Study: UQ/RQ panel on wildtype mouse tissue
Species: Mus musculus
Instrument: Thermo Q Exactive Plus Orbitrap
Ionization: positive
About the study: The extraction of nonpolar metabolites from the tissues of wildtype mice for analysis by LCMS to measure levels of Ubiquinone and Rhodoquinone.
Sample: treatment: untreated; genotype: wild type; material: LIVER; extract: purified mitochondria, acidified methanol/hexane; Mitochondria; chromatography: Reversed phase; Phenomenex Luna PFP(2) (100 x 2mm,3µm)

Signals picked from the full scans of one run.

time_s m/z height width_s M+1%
461 631.6 3.1e4 27 -
461 702.4 2.1e4 18 -
461 702.5 2.1e4 7 -
461 717.6 1.5e4 30 39
461 842.7 1.5e4 17 -
462 787.6 1.3e4 26 -
462 672.5 2.9e4 9 -
462 616.6 2.9e4 24 -
462 772.6 1.4e4 4 -
462 840.7 1.3e4 6 -
463 716.6 2.3e4 22 -
464 903.8 1.4e4 6 -
465 610.6 4.1e4 12 41
465 697.7 1.9e4 6 -
465 612.6 6.0e4 4 -
465 640.6 3.4e4 9 -
465 686.5 2.9e4 6 -
465 938.7 2.3e4 7 -
465 775.6 1.4e4 14 -
466 688.5 3.0e4 9 -
467 634.5 6.2e4 26 -
467 612.6 5.7e4 4 -
467 640.6 3.6e4 4 48
467 669.6 3.2e4 7 -
467 672.5 3.1e4 6 -
467 766.5 2.9e4 7 -
467 938.7 2.4e4 2 -
467 700.6 1.6e4 15 -
467 774.6 1.4e4 5 -
468 638.6 3.5e4 8 -
469 876.8 2.7e4 10 -
469 702.5 2.1e4 14 -
469 629.5 1.5e4 6 -
469 855.7 1.5e4 6 -
469 624.6 1.3e4 19 -
470 696.7 5.6e4 14 -
470 638.6 4.3e4 3 -
470 744.6 1.4e4 3 -
471 668.6 7.5e4 12 45
471 877.8 1.4e4 2 -
472 666.6 4.7e4 25 -
472 610.6 3.8e4 4 52
472 890.8 2.3e4 13 43
472 696.7 5.9e4 15 55
472 766.5 3.1e4 9 -
472 613.6 2.6e4 4 -
472 639.6 1.9e4 16 -
472 702.5 1.9e4 11 -
472 694.6 1.3e4 16 -
473 910.7 3.7e4 28 -
473 943.7 2.5e4 6 -
473 874.8 2.1e4 39 -
473 632.6 1.7e4 8 -
473 667.6 1.8e4 20 -
473 601.5 1.7e4 10 29
475 610.2 1.4e4 6 -
475 738.5 1.3e4 3 -
475 615.6 6.8e4 41 -
475 628.5 3.5e4 10 33
476 603.5 8.7e4 6 -
476 668.6 6.8e4 9 -
476 638.6 3.9e4 5 -
477 610.6 3.7e4 6 -
477 613.6 2.3e4 7 -
477 774.6 1.5e4 10 -
477 640.6 3.1e4 3 -
478 600.5 2.7e4 3 -
479 813.6 1.3e4 15 -
479 775.6 1.3e4 3 -
480 615.6 6.6e4 5 -
480 644.5 3.5e4 11 -
480 640.6 3.2e4 3 -
480 915.7 2.5e4 5 -
480 943.7 1.9e4 2 -
480 702.5 1.8e4 5 -
480 738.5 1.4e4 7 -
480 669.6 2.6e4 2 -
480 700.5 1.3e4 4 -
480 970.7 1.2e4 9 -
480 628.5 3.4e4 4 50
481 615.6 6.7e4 2 -
481 610.6 4.2e4 2 -
481 876.8 2.1e4 3 -
481 632.6 1.5e4 1 -
481 638.6 3.1e4 2 -
481 610.2 1.6e4 5 -
481 930.8 1.3e4 2 -
481 644.5 3.4e4 2 -
481 680.5 9.4e4 0 -
481 610.6 4.1e4 2 -
482 744.6 1.5e4 2 -
482 656.5 1.4e4 1 -
482 668.6 5.4e4 2 -
482 629.5 1.4e4 1 -
482 700.5 1.3e4 2 -
482 613.6 2.6e4 2 -
482 943.7 2.2e4 2 -
482 702.5 1.8e4 3 55
482 632.6 1.6e4 2 -
482 930.9 1.8e4 1 -
482 639.6 1.7e4 4 -
482 667.6 1.5e4 2 -
483 640.6 2.8e4 2 -
483 688.5 2.7e4 2 -
483 669.6 2.4e4 2 29
483 620.4 6.9e4 5 -
483 616.6 3.3e4 16 -
483 716.6 2.3e4 1 -
483 632.6 2.0e4 3 -
483 930.9 2.0e4 1 -
483 656.5 1.3e4 3 -
483 702.5 2.0e4 3 -
483 853.7 1.3e4 2 -
483 629.5 1.3e4 1 -
483 882.8 1.3e4 6 -
483 855.7 1.2e4 4 -
483 943.7 2.5e4 1 -
483 610.2 2.0e4 3 -
483 697.7 2.0e4 2 -
483 932.9 1.5e4 9 -
483 601.5 1.4e4 2 -
483 902.8 1.3e4 3 -
484 644.5 3.5e4 2 -
484 766.5 3.1e4 7 -
484 876.8 2.3e4 3 -
484 667.6 1.3e4 4 -
484 603.5 9.8e4 6 -
484 612.6 6.1e4 15 41
484 809.7 2.4e4 3 61
484 904.8 1.4e4 2 -
484 930.8 2.6e4 1 -
484 600.5 2.5e4 1 -
484 783.7 2.4e4 2 -
484 688.5 2.8e4 2 -
484 610.2 1.8e4 1 -
484 744.6 1.2e4 1 -
484 716.6 2.3e4 2 -
484 843.7 1.5e4 6 -
485 644.5 3.5e4 1 -
485 672.5 3.3e4 2 -
485 700.5 1.4e4 1 -
485 774.6 1.3e4 4 -
485 904.8 1.4e4 1 -
485 613.6 2.5e4 2 -
485 611.6 2.2e4 2 -
485 853.7 1.5e4 1 -
485 614.6 4.8e4 1 -
485 766.5 3.3e4 2 -
485 630.6 2.8e4 20 -
485 669.6 2.3e4 3 -
485 702.5 1.7e4 2 56
485 744.6 1.5e4 2 -
485 629.5 1.5e4 4 -
485 775.6 1.5e4 6 -
485 615.6 6.7e4 5 -
485 909.7 6.4e4 13 -
485 612.6 6.3e4 2 -
485 631.6 3.9e4 3 -
485 600.5 3.3e4 2 -
485 943.7 3.1e4 3 53
485 884.7 2.9e4 40 -
485 915.7 2.7e4 8 -
485 702.5 2.0e4 2 48
485 839.6 1.9e4 1 58
485 697.7 1.9e4 2 -
485 857.7 1.5e4 12 -
485 717.6 1.3e4 6 59
485 700.5 1.3e4 1 -
485 880.8 1.3e4 6 -
485 787.6 1.3e4 1 -
486 644.5 3.2e4 1 -
486 906.8 1.8e4 5 -
486 935.8 3.7e4 1 -
486 930.9 3.6e4 2 -
486 610.2 1.9e4 1 -
486 603.5 1.0e5 2 -
486 614.6 4.0e4 2 -
486 644.5 3.6e4 1 -
486 640.6 3.0e4 2 -
486 688.5 2.6e4 1 -
486 774.6 1.6e4 4 -
486 700.6 1.5e4 1 -
486 612.6 5.1e4 2 -
486 766.5 3.4e4 5 -
486 716.6 2.2e4 2 -
486 904.8 1.7e4 2 -
487 640.6 2.3e4 1 -
487 952.8 3.0e4 3 -
487 930.9 4.8e4 2 -
487 638.6 3.1e4 2 -
487 656.5 1.3e4 1 -
487 696.7 4.6e4 5 40
488 615.6 6.9e4 5 56
488 644.5 3.9e4 2 -
488 688.5 2.8e4 1 -
488 904.8 2.5e4 2 -
488 610.6 4.7e4 4 41
488 628.5 4.2e4 8 -
488 672.5 3.1e4 3 -
488 744.6 1.3e4 1 -
488 932.9 2.4e4 5 -
488 613.6 2.4e4 2 -
488 632.6 1.7e4 7 -
488 910.8 1.3e4 1 -
488 738.5 1.5e4 7 -
488 681.5 5.1e4 2 -
488 952.8 3.9e4 1 -
488 906.9 2.7e4 2 -
488 640.6 2.6e4 1 -
488 801.6 1.3e4 1 -
488 631.6 3.0e4 2 -
488 688.5 2.8e4 1 -
488 669.6 2.4e4 2 -
488 954.8 1.4e4 10 -
488 876.8 1.3e4 1 -
489 610.2 1.8e4 3 -
489 612.6 6.5e4 2 50
489 614.6 4.9e4 3 -
489 952.8 4.3e4 1 -
489 716.6 2.5e4 2 45
489 702.5 2.1e4 2 -
489 611.6 2.1e4 0 -
489 629.5 1.7e4 3 -
489 858.7 1.6e4 3 66
489 776.6 1.4e4 10 -
489 904.8 3.1e4 1 -
489 912.3 1.4e4 10 -
489 667.6 1.3e4 2 -
489 628.5 3.9e4 2 -
489 638.6 3.0e4 1 -
489 774.6 1.8e4 1 -
489 707.5 1.5e4 15 -
489 687.5 1.3e4 1 -
489 644.5 4.1e4 3 -
489 672.5 3.2e4 1 -
489 640.6 3.0e4 1 -
489 688.5 2.5e4 1 -
489 610.2 2.0e4 2 -
489 706.5 1.7e4 14 -
489 876.8 1.3e4 2 72
490 932.9 2.7e4 1 -
490 841.7 2.2e4 12 -
490 915.7 2.0e4 1 -
490 656.5 1.5e4 3 -
490 959.3 1.5e4 13 -
490 840.7 1.4e4 2 -
490 957.8 1.3e4 2 -
490 611.6 2.0e4 2 -
490 950.3 2.1e4 11 -
490 716.6 2.3e4 2 -
490 958.9 2.0e4 5 -
490 957.9 1.4e4 1 -
490 744.6 1.3e4 1 -
490 610.6 4.4e4 2 -
490 638.6 2.8e4 1 -
490 667.6 1.4e4 1 -
491 948.3 2.8e4 12 89
491 978.8 1.5e4 9 -
491 952.8 4.8e4 2 -
491 697.7 2.0e4 1 -
491 778.8 1.6e4 3 -
491 681.5 5.2e4 1 -
491 956.9 1.8e4 9 60
491 911.3 3.5e4 11 -
491 943.7 2.8e4 5 -
491 630.6 2.2e4 3 -
491 843.7 1.7e4 1 -
491 700.6 1.6e4 1 -
491 947.7 1.5e4 6 -
491 620.4 7.3e4 7 46
491 668.6 5.3e4 8 47
491 688.5 3.2e4 3 -
491 928.2 2.2e4 7 85
491 702.5 1.8e4 2 72
491 958.9 1.6e4 1 -
491 615.5 1.5e4 5 -
491 717.6 1.4e4 6 -
491 612.6 4.7e4 1 -
491 784.7 4.3e4 10 -
491 638.6 3.0e4 1 50
491 611.6 1.6e4 1 -
492 628.5 4.2e4 3 42
492 930.9 6.1e4 9 67
492 904.8 4.8e4 2 -
492 696.7 4.1e4 2 -
492 927.2 2.3e4 10 -
492 935.8 7.5e4 7 -
492 977.8 2.1e4 8 -
492 744.6 1.3e4 2 71
492 783.7 7.3e4 12 -
492 910.3 7.1e4 12 -
492 961.8 2.2e4 9 61
492 951.3 1.3e4 12 -
492 787.6 1.3e4 2 -
492 951.8 8.5e4 10 57
492 766.5 3.5e4 5 -
492 915.7 2.9e4 2 -
492 638.6 2.7e4 1 -
492 813.6 1.4e4 9 -
492 672.5 3.3e4 3 -
492 611.6 1.8e4 1 -
492 775.6 1.7e4 10 -
492 700.6 1.4e4 1 -
492 971.7 1.3e4 18 -
492 640.6 3.0e4 4 -
492 704.5 1.9e4 2 -
492 601.5 1.8e4 8 -
492 645.5 1.8e4 15 -
492 993.8 1.7e4 7 -
492 667.6 1.3e4 1 -
493 668.6 5.2e4 1 -
493 778.8 1.5e4 1 54
493 910.8 4.9e4 2 -
493 904.8 6.1e4 2 -
493 766.6 3.1e4 1 -
493 638.6 2.6e4 1 -
493 958.3 1.9e4 12 -
493 611.6 1.7e4 2 -
493 930.2 1.2e4 8 -
493 673.5 1.8e4 7 -
493 656.5 1.3e4 2 -
493 615.6 7.1e4 2 -
493 681.5 5.8e4 1 -
493 936.8 5.1e4 11 -
493 688.5 2.8e4 2 -
493 738.5 1.4e4 2 -
493 995.8 1.3e4 11 -
493 909.8 8.3e4 3 60
494 667.6 1.4e4 1 -
494 631.6 3.1e4 6 -
494 638.6 3.0e4 1 -
494 612.6 7.1e4 6 -
494 610.6 4.0e4 1 -
494 600.5 3.6e4 9 -
494 858.7 1.4e4 5 70
494 935.8 5.8e4 2 -
494 638.6 2.9e4 1 -
494 957.3 2.1e4 14 -
494 702.5 2.0e4 3 58
495 668.6 5.3e4 3 -
495 672.5 3.4e4 3 -
495 667.6 1.3e4 2 -
495 613.6 2.0e4 1 -
495 932.9 3.1e4 13 -
495 697.7 1.8e4 2 -
495 614.6 4.4e4 6 -
495 928.8 2.2e4 16 -
495 843.7 1.7e4 4 -
495 638.6 2.9e4 1 -
495 610.6 4.3e4 3 -
495 915.7 3.0e4 5 -
495 943.7 2.6e4 6 -
495 857.7 1.8e4 15 -
495 744.6 1.5e4 4 -
496 904.8 8.0e4 2 66
496 702.5 2.2e4 2 -
496 935.8 4.9e4 1 -
496 716.6 2.2e4 1 51
496 994.8 1.8e4 13 -
496 933.9 1.5e4 14 -
496 628.5 4.0e4 1 41
496 669.6 2.6e4 3 -
496 633.5 1.6e4 2 -
496 613.6 2.7e4 1 -
496 938.7 2.0e4 5 -
496 610.2 1.8e4 1 -
496 681.5 5.8e4 2 -
496 644.5 3.7e4 1 -
496 638.6 2.6e4 1 -
497 628.5 3.8e4 1 -
497 700.6 1.4e4 2 -
497 687.5 1.3e4 2 -
497 688.5 3.2e4 2 -
497 716.5 2.3e4 1 52
497 935.8 4.1e4 1 -
497 784.7 2.2e4 4 -
497 697.7 2.0e4 1 -
497 659.5 1.6e4 2 -
497 904.8 7.8e4 2 -
497 967.7 2.9e4 14 -
497 610.2 1.5e4 1 -
497 766.5 3.0e4 1 -
497 600.5 1.9e4 1 -
498 603.5 9.7e4 1 -
498 610.6 4.0e4 1 -
498 644.5 4.0e4 2 -
498 930.9 3.5e4 1 -
498 632.6 1.9e4 8 -
498 776.6 1.5e4 5 -
498 703.5 1.5e4 2 -
498 787.6 1.3e4 1 -
498 688.5 2.9e4 1 -
498 638.6 2.8e4 1 55
498 702.5 1.9e4 2 -
498 738.5 1.5e4 3 -
498 610.2 2.0e4 1 -
498 774.6 1.6e4 11 -
498 935.8 3.3e4 3 79
498 766.5 3.2e4 2 -
498 760.6 1.5e4 1 -
